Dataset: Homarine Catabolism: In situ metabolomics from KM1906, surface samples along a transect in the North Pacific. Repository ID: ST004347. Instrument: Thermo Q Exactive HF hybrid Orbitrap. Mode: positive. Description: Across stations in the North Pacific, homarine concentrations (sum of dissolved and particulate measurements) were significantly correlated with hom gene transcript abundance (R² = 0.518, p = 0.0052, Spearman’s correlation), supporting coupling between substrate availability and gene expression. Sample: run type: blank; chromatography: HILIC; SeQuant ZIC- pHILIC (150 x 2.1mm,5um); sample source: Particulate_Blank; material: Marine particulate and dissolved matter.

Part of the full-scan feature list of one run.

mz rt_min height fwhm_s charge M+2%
341.195 2.31 5.8e4 6 - -
256.155 2.31 5.6e4 6 - -
248.164 2.31 5.4e4 6 - -
152.071 2.31 5.3e4 7 - -
276.181 2.31 5.2e4 6 - -
263.111 2.31 5.2e4 6 - -
121.065 2.31 5.1e4 17 - -
242.175 2.31 5.1e4 4 - -
171.102 2.31 5.0e4 28 - -
287.126 2.31 5.0e4 7 - -
320.207 2.31 4.8e4 29 - -
231.124 2.31 4.7e4 4 - -
260.150 2.31 4.7e4 30 - -
210.112 2.31 4.6e4 5 - -
213.113 2.31 4.5e4 10 - -
306.191 2.31 4.3e4 11 - -
149.096 2.31 4.1e4 5 - -
142.086 2.31 4.1e4 20 - -
127.087 2.31 4.0e4 28 - -
334.186 2.31 3.8e4 11 - -
244.155 2.31 3.7e4 11 - -
155.070 2.31 3.6e4 5 - -
216.123 2.31 3.5e4 12 - -
139.112 2.31 3.5e4 8 - -
228.123 2.31 3.5e4 12 - -
382.223 2.31 3.3e4 15 - -
173.081 2.31 3.2e4 5 - -
111.044 2.31 2.9e4 16 - -
242.139 2.31 2.5e4 12 - -
206.139 2.33 1.4e5 8 - -
165.067 2.33 1.3e5 35 - -
225.134 2.33 1.1e5 5 - -
192.096 2.33 9.6e4 6 - -
315.191 2.33 8.9e4 10 - -
315.301 2.33 7.1e4 14 - -
139.076 2.33 6.8e4 14 - -
360.248 2.33 6.1e4 7 - -
125.082 2.33 4.8e4 8 - -
60.058 2.33 4.3e4 46 - -
329.280 2.33 4.2e4 89 - -
193.102 2.33 3.9e4 6 - -
244.264 2.33 3.6e4 40 - -
138.055 2.33 3.4e4 20 - -
359.243 2.34 1.4e5 6 - -
230.248 2.34 1.1e5 20 - -
82.538 2.34 4.6e4 19 - -
199.181 2.34 4.4e4 129 - -
71.050 2.34 4.0e4 15 - -
244.118 2.34 3.0e4 10 - -
432.099 2.34 3.0e4 22 - -
297.181 2.34 2.8e4 5 - -
178.123 2.34 2.6e4 19 - -
106.087 2.36 1.2e5 303 - -
124.112 2.36 7.5e4 10 - -
122.007 2.36 6.9e4 30 - -
275.091 2.36 4.6e4 16 - -
243.055 2.36 4.0e4 21 - -
154.086 2.36 4.0e4 14 - -
134.090 2.36 3.5e4 5 - -
162.985 2.36 2.8e4 11 - -
94.546 2.38 6.9e4 18 - -
313.177 2.38 5.0e4 10 - -
253.128 2.38 3.3e4 7 - -
372.222 2.38 3.0e4 23 - -
100.025 2.39 6.8e4 23 - -
126.092 2.39 3.4e4 40 - -
257.079 2.39 2.5e4 9 - -
191.111 2.41 3.9e4 56 - -
110.072 2.41 3.2e4 25 - -
133.105 2.41 3.1e4 133 - -
148.112 2.41 2.5e4 11 - -
160.181 2.42 8.2e4 20 - -
318.112 2.42 5.5e4 25 - -
181.031 2.42 3.4e4 20 - -
166.094 2.42 3.4e4 25 - -
171.138 2.44 3.9e4 61 - -
94.547 2.45 6.6e4 13 - -
262.104 2.45 5.1e4 17 - -
165.071 2.45 4.8e4 20 - -
141.114 2.47 1.1e5 155 - -
82.066 2.48 8.2e4 41 - -
95.050 2.48 5.6e4 19 - -
97.992 2.48 2.8e4 22 - -
144.066 2.48 2.8e4 13 - -
174.113 2.48 2.6e4 29 - -
384.979 2.50 2.7e4 27 - -
162.077 2.50 2.6e4 16 - -
261.036 2.53 4.1e4 39 - -
233.915 2.53 4.0e4 21 - -
73.533 2.53 3.3e4 46 - -
235.913 2.55 3.4e4 19 - -
278.995 2.55 2.9e4 25 - -
166.050 2.55 2.7e4 65 - -
89.072 2.56 6.8e4 27 - -
199.144 2.56 5.3e4 23 - -
149.014 2.56 4.2e4 38 - -
103.956 2.56 2.6e4 22 - -
151.092 2.58 5.8e4 21 - -
142.052 2.58 4.8e4 26 - -
259.038 2.59 4.3e4 41 - -
